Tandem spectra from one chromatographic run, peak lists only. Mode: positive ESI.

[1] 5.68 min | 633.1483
m_z = [223.048,227.025,284.998,286.992,299.051,301.045,329.230,355.060,356.061,357.058,361.021,371.096,373.087,374.091,431.087,630.595,630.626,633.149]
I = [11,5,9,8,8,6,6,13,8,25,7,4,5,4,4,4,7,100]

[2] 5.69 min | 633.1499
m_z = [223.046,224.047,225.046,227.025,284.999,286.994,299.051,300.049,301.047,355.062,356.063,357.058,358.062,359.020,361.021,398.406,431.082,633.149]
I = [10,6,9,5,8,7,9,5,10,11,9,18,5,5,10,5,5,100]

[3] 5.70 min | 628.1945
m_z = [223.047,224.045,225.027,266.987,281.035,284.999,285.997,299.051,300.052,301.047,355.061,356.063,357.059,359.019,371.094,372.095,429.081,625.037]
I = [74,10,33,14,11,45,11,52,13,9,100,39,36,29,28,11,11,18]

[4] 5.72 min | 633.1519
m_z = [223.049,224.051,225.041,284.998,285.999,287.000,287.997,299.053,300.052,301.050,355.062,356.063,357.061,358.056,359.022,360.026,361.020,633.149]
I = [8,8,4,9,5,9,4,7,8,11,9,8,11,5,5,4,6,100]

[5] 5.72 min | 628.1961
m_z = [149.024,223.047,224.050,225.028,266.985,281.040,284.997,285.996,299.049,300.053,341.007,355.062,356.063,357.060,359.022,371.095,372.094,625.038]
I = [10,71,21,32,20,15,35,10,59,14,12,100,50,24,24,25,9,21]

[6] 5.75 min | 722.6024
m_z = [100.085,103.024,104.033,105.041,106.047,155.028,259.095,454.312,600.525,601.529,602.525,719.626,719.669,719.724,720.543,720.617,720.665,722.602]
I = [2,1,8,15,2,1,1,2,6,3,3,2,2,2,1,2,2,100]

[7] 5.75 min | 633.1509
m_z = [223.049,224.047,225.045,226.048,227.025,284.997,285.996,286.999,299.050,301.051,355.064,356.062,357.060,358.063,361.017,373.089,630.582,633.148]
I = [7,4,8,3,3,8,4,8,5,4,13,15,20,4,4,4,3,100]

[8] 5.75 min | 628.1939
m_z = [167.034,223.048,224.048,225.030,266.987,281.037,282.044,284.998,285.999,299.051,300.051,355.062,356.063,357.060,359.019,371.095,429.084,625.039]
I = [9,48,13,30,12,12,8,46,11,51,20,100,33,18,23,18,13,23]

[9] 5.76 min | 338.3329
m_z = [83.055,88.042,102.061,256.250,257.250,338.333]
I = [4,3,4,100,15,27]

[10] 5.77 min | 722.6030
m_z = [104.033,105.041,106.046,163.054,188.995,258.088,259.102,600.521,601.531,602.530,603.531,719.688,720.478,720.538,720.646,720.742,722.602]
I = [4,13,1,1,1,1,2,5,2,3,2,2,1,1,1,3,100]

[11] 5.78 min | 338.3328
m_z = [83.054,184.870,256.251,257.251,296.319,336.176,338.335]
I = [6,5,100,17,4,5,17]

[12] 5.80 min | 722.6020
m_z = [104.033,105.043,259.097,456.331,600.526,601.530,602.526,603.514,618.537,619.525,719.653,719.707,720.562,720.636,720.690,722.602]
I = [7,12,2,1,4,3,2,1,1,1,1,2,2,1,2,100]

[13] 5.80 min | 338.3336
m_z = [105.041,116.080,256.250,257.252,338.336]
I = [3,4,100,15,24]

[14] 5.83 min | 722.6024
m_z = [104.034,105.041,106.045,111.054,209.059,259.098,455.327,600.529,601.531,602.518,719.572,719.638,719.707,720.537,720.598,720.655,720.742,722.602]
I = [8,14,1,1,1,1,2,6,4,2,1,1,2,1,1,2,1,100]

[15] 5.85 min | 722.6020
m_z = [104.034,105.041,106.044,258.096,259.096,312.293,600.527,601.535,602.526,618.550,620.538,719.551,719.667,719.727,720.533,720.575,720.706,722.603]
I = [7,12,1,1,1,1,8,2,2,1,1,1,2,2,1,1,2,100]

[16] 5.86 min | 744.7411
m_z = [137.036,655.637,687.476,741.728,742.732,744.738]
I = [5,11,6,22,34,100]

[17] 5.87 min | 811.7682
m_z = [119.060,359.154,808.714,809.686,809.743,811.771]
I = [7,6,9,17,13,100]

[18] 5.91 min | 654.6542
m_z = [134.073,191.149,283.249,311.280,372.353,388.388,573.290,574.279,633.300,634.311,651.319,651.658,652.329,652.410,652.566,652.637,654.656]
I = [5,5,8,3,4,3,4,3,3,2,5,3,2,3,4,11,100]

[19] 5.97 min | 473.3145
m_z = [105.044,249.054,250.061,305.120,306.126,361.184,362.187,363.194,417.249,418.251]
I = [2,27,5,64,9,100,24,6,21,10]

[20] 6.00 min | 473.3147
m_z = [105.041,123.016,184.872,193.064,249.055,250.054,305.120,306.123,361.185,362.189,363.187,417.249,418.251,473.311]
I = [3,3,5,3,21,5,64,8,100,26,5,18,7,4]

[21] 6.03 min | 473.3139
m_z = [80.916,109.074,184.866,249.054,250.055,305.120,306.127,307.127,361.185,362.187,363.189,417.250,418.251,471.341]
I = [3,3,2,25,3,77,7,3,100,27,4,19,5,3]

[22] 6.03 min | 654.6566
m_z = [121.060,190.140,283.250,311.287,316.293,386.372,529.538,559.260,591.261,638.600,651.582,652.580,652.633,654.655]
I = [2,3,9,4,2,3,2,2,2,3,2,4,7,100]

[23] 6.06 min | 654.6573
m_z = [134.070,149.111,269.235,283.250,297.266,311.284,372.353,566.564,633.315,638.598,652.562,652.635,654.656]
I = [3,2,2,4,2,3,2,2,2,3,3,8,100]

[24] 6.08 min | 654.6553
m_z = [105.044,111.089,134.076,274.250,283.252,311.281,372.354,375.118,652.573,652.643,654.656]
I = [3,3,4,3,3,7,5,3,3,7,100]

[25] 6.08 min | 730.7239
m_z = [95.058,105.042,134.072,207.116,641.625,642.629,727.621,727.716,727.796,728.543,728.622,728.728,730.726]
I = [4,6,5,4,14,4,8,35,4,5,5,35,100]

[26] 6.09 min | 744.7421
m_z = [627.613,655.640,741.652,741.734,742.660,742.728,744.740]
I = [4,5,11,34,6,39,100]

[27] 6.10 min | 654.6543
m_z = [260.227,283.250,311.287,335.175,364.388,638.600,651.317,651.576,652.430,652.634,652.688,654.654]
I = [2,5,3,2,3,3,3,2,3,7,4,100]

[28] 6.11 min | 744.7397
m_z = [249.132,655.631,664.038,740.731,741.634,741.730,742.654,742.730,744.740]
I = [3,6,3,3,4,23,5,28,100]

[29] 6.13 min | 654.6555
m_z = [82.914,109.073,134.075,260.223,283.251,297.263,364.387,372.354,373.362,384.352,386.375,566.572,638.600,652.554,652.648,654.655]
I = [2,2,2,2,3,4,2,3,2,2,3,2,3,3,5,100]

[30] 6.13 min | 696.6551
m_z = [100.082,205.025,209.061,242.834,311.284,312.289,313.290,613.592,693.629,694.642,696.656]
I = [4,3,3,4,100,20,4,6,11,8,25]

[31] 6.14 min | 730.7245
m_z = [105.042,205.144,289.279,380.383,641.622,642.623,726.709,727.616,727.716,728.585,728.723,730.724]
I = [6,3,3,3,16,11,4,5,32,5,30,100]

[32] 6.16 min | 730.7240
m_z = [269.200,284.800,329.301,613.602,641.619,642.636,643.632,726.709,727.705,728.605,728.719,730.724]
I = [4,7,4,4,11,4,5,5,33,6,36,100]

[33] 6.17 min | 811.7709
m_z = [242.833,295.135,808.669,808.721,808.770,809.691,809.742,811.770]
I = [3,5,4,7,6,6,10,100]

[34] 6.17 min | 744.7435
m_z = [627.611,655.638,741.650,741.730,742.735,744.740]
I = [6,6,4,35,27,100]

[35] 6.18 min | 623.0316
m_z = [269.925,289.932,331.945,351.952,353.949,393.964,395.960,413.972,415.968,455.983,457.978,475.991,477.986,478.984,540.004,541.007,558.015,623.032]
I = [4,6,10,7,4,20,4,12,11,18,5,19,33,4,87,10,29,100]

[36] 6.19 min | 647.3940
m_z = [237.094,645.491,645.614,647.393]
I = [3,6,4,100]

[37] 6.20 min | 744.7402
m_z = [97.073,105.040,251.079,293.160,627.605,655.646,657.641,741.731,742.580,742.735,744.738]
I = [4,4,5,4,8,6,6,43,4,33,100]

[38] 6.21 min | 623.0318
m_z = [269.924,289.932,291.927,331.945,351.953,353.949,393.965,395.961,413.971,415.967,455.984,457.979,475.990,477.986,540.004,541.007,558.016,623.031]
I = [4,6,4,10,7,4,20,4,13,13,18,6,19,36,92,10,30,100]

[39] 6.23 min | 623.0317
m_z = [119.059,289.932,331.944,351.951,353.947,373.959,393.964,413.972,415.968,455.984,457.981,475.990,477.986,478.983,540.004,541.007,558.015,623.032]
I = [5,6,11,9,4,4,22,14,14,19,5,22,35,4,88,8,31,100]

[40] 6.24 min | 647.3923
m_z = [111.053,184.871,513.320,644.531,644.614,644.652,645.501,647.395]
I = [1,2,2,2,2,2,2,100]

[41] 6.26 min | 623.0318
m_z = [269.926,289.933,290.916,331.944,351.952,353.947,373.956,393.964,413.971,415.967,455.984,457.979,475.990,477.986,540.004,541.007,558.016,623.031]
I = [4,6,3,10,8,4,4,20,13,13,18,6,21,35,89,10,27,100]

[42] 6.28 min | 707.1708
m_z = [73.014,223.044,299.048,300.052,301.049,355.063,356.067,357.063,358.060,359.023,361.018,431.079,647.388,703.693,704.636,704.703,705.660,707.172]
I = [5,5,8,7,7,7,7,9,6,8,5,6,8,10,17,11,10,100]

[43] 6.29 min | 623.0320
m_z = [125.966,269.925,289.932,290.916,331.945,351.952,353.949,393.965,413.971,415.967,455.983,457.980,475.991,477.986,540.005,541.007,558.016,623.032]
I = [4,4,7,4,11,8,4,20,13,11,18,5,20,34,85,9,28,100]

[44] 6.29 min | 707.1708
m_z = [149.023,223.049,226.034,266.990,299.051,300.054,301.046,311.288,355.061,356.065,357.061,359.023,361.020,703.704,704.637,704.696,705.640,707.170]
I = [5,11,5,5,5,5,7,5,9,12,18,7,10,12,14,17,14,100]

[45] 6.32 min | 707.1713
m_z = [105.043,149.023,223.047,225.037,299.052,300.047,301.049,355.058,356.061,357.061,358.060,359.017,431.079,703.693,704.631,704.698,705.640,707.170]
I = [4,5,5,4,6,5,6,7,5,17,4,5,5,11,12,11,9,100]

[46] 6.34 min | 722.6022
m_z = [104.034,105.041,106.046,259.100,311.281,350.371,600.526,601.532,602.528,618.537,685.434,719.571,719.665,719.724,720.572,720.660,720.735,722.602]
I = [8,13,1,2,1,1,6,2,3,1,1,1,2,2,1,1,1,100]

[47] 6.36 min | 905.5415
m_z = [295.095,299.052,341.009,355.061,359.022,429.084,567.212,568.220,569.205,626.229,627.236,628.237,629.232,630.240,902.595,903.556,903.725,905.539]
I = [7,14,6,6,11,10,57,20,12,44,100,40,35,15,8,8,9,88]

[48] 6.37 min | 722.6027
m_z = [104.034,105.042,106.045,121.040,259.102,311.289,456.326,495.272,600.529,601.527,602.525,603.521,719.674,719.725,720.633,720.701,720.744,722.601]
I = [7,13,1,1,1,1,1,1,7,3,2,1,1,1,1,1,2,100]

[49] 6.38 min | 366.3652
m_z = [83.055,88.046,95.055,100.086,105.040,179.048,184.872,284.284,285.288,286.288,366.364]
I = [2,2,2,2,3,2,3,100,20,4,20]

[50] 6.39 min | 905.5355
m_z = [149.023,239.079,299.049,355.064,356.064,429.089,430.083,567.215,568.219,569.211,626.229,627.236,628.236,629.235,630.243,903.732,903.796,905.539]
I = [9,14,11,21,8,11,7,60,20,19,41,100,50,29,9,8,7,90]

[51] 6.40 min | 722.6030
m_z = [104.035,105.042,106.046,155.028,259.098,261.098,455.322,456.328,600.530,601.531,602.530,618.540,685.438,719.723,720.585,720.654,720.711,722.601]
I = [4,15,1,1,2,1,1,1,7,4,3,2,1,2,1,1,1,100]

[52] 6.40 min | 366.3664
m_z = [88.046,102.063,116.079,284.283,285.288,364.351,366.365]
I = [4,3,2,100,17,3,23]

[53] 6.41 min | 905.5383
m_z = [239.082,299.050,341.008,355.063,359.019,429.085,430.084,567.215,568.223,569.215,570.218,626.237,627.238,628.241,629.238,630.247,902.691,905.539]
I = [10,12,8,27,13,16,8,61,16,16,8,30,100,46,38,9,9,71]

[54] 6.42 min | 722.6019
m_z = [104.034,105.042,106.046,259.099,261.099,339.311,454.325,455.333,600.529,601.531,602.530,603.529,618.530,685.429,719.553,719.669,719.718,722.602]
I = [8,10,2,1,1,1,1,1,6,3,2,1,1,1,1,1,2,100]

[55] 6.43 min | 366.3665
m_z = [88.045,111.091,116.082,184.868,211.073,284.283,285.286,286.293,366.365]
I = [4,2,2,3,3,100,16,2,20]

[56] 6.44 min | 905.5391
m_z = [167.031,239.080,299.046,355.063,359.021,429.085,430.095,567.213,568.216,569.212,570.214,626.226,627.240,628.238,629.239,630.235,903.569,905.540]
I = [5,10,7,16,9,16,9,56,10,23,7,31,100,38,27,10,5,81]

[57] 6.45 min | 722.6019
m_z = [79.024,104.034,105.041,259.098,261.100,311.284,350.379,454.323,600.527,601.532,602.530,685.434,719.708,720.589,720.640,720.701,720.742,722.602]
I = [1,10,13,2,1,1,1,1,8,3,3,1,2,1,1,1,1,100]

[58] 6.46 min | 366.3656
m_z = [74.025,83.053,88.044,166.103,284.283,285.288,366.366]
I = [2,2,3,2,100,13,27]

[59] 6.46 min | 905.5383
m_z = [239.082,295.094,299.050,355.061,356.061,357.055,359.020,429.083,567.217,568.216,569.212,570.211,626.234,627.238,628.237,629.236,630.239,905.540]
I = [25,6,17,34,8,6,21,14,62,25,18,7,36,100,40,35,17,91]

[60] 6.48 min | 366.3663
m_z = [86.030,88.046,107.055,109.036,133.077,166.104,284.283,285.287,286.286,364.345,366.366]
I = [3,4,2,2,3,3,100,17,3,3,31]

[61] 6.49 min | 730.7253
m_z = [105.041,193.068,211.081,288.141,330.316,352.325,611.645,641.622,642.628,643.639,699.668,726.705,727.465,727.609,727.715,728.714,730.725]
I = [3,3,4,3,3,3,3,13,3,4,3,3,3,9,42,36,100]

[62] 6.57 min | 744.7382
m_z = [134.072,446.387,464.403,558.013,627.600,655.636,656.647,740.725,741.613,741.727,742.388,742.578,742.658,742.739,744.742]
I = [4,5,3,3,5,11,8,3,5,38,3,4,4,33,100]

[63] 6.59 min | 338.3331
m_z = [69.037,81.038,83.054,95.056,97.035,97.071,109.073,114.064,121.075,135.093,142.101,149.110,256.250,257.253,296.320,303.291,321.304,338.333]
I = [16,21,40,25,25,38,17,20,37,50,18,30,100,15,16,24,18,56]

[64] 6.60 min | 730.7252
m_z = [223.078,284.798,597.633,611.663,641.624,642.633,726.705,727.611,727.723,728.494,728.723,730.726]
I = [4,4,4,6,17,6,8,15,40,3,51,100]

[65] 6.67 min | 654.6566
m_z = [119.059,121.035,123.015,134.075,197.062,204.159,211.076,311.284,315.086,345.328,372.361,373.357,566.564,638.615,651.672,652.558,652.638,654.655]
I = [7,1,1,2,2,1,1,2,1,1,3,1,1,1,2,2,5,100]

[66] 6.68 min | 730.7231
m_z = [111.088,463.495,471.490,599.567,611.654,641.624,642.632,686.430,727.602,727.721,728.556,728.647,728.721,730.723]
I = [2,3,2,2,2,17,5,3,7,27,2,6,26,100]

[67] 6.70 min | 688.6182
m_z = [155.028,168.036,169.045,224.106,225.113,330.307,378.287,406.318,420.329,422.350,600.531,601.529,602.530,618.539,619.543,685.679,686.642,688.618]
I = [2,2,2,1,2,2,1,3,1,1,4,2,2,3,2,1,1,100]

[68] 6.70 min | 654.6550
m_z = [119.060,134.072,184.868,190.140,191.150,221.063,277.242,283.250,316.293,372.355,398.360,501.497,566.557,651.577,651.662,652.580,652.667,654.657]
I = [7,5,1,4,2,1,1,2,1,2,2,1,1,1,1,3,6,100]

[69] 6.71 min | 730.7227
m_z = [99.017,137.108,181.057,380.377,449.415,613.578,641.625,642.622,643.630,727.608,727.720,727.789,728.513,728.616,728.725,730.727]
I = [2,3,2,2,2,2,12,4,4,8,35,4,2,7,35,100]

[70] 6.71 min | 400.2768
m_z = [197.061,400.275]
I = [5,100]

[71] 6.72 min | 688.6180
m_z = [155.027,168.037,169.044,225.113,294.187,330.305,352.263,406.318,420.332,600.525,601.532,602.526,618.539,619.543,620.537,685.440,686.652,688.618]
I = [1,1,2,2,1,2,1,2,1,5,2,2,3,1,1,1,1,100]

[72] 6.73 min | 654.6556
m_z = [119.059,120.058,121.064,134.072,135.078,181.062,190.143,191.146,197.059,209.061,218.174,283.251,311.283,372.352,566.565,652.565,652.669,654.656]
I = [7,2,2,4,2,2,2,2,2,2,2,4,4,3,3,3,8,100]

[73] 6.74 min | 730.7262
m_z = [105.041,323.138,364.386,585.438,612.657,641.625,642.628,686.449,727.487,727.601,727.718,727.782,728.551,728.617,728.723,730.724]
I = [4,3,3,3,3,15,10,4,3,6,39,9,3,5,32,100]

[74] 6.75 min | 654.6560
m_z = [119.058,120.057,121.062,134.069,135.080,181.064,191.148,283.253,311.283,344.319,372.356,386.377,387.379,567.565,584.576,651.642,652.638,654.656]
I = [2,1,3,2,3,2,1,2,3,2,7,2,2,2,2,1,6,100]

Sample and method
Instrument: impact HD
Run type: blank
Dataset: Moorena bouillonii extracts
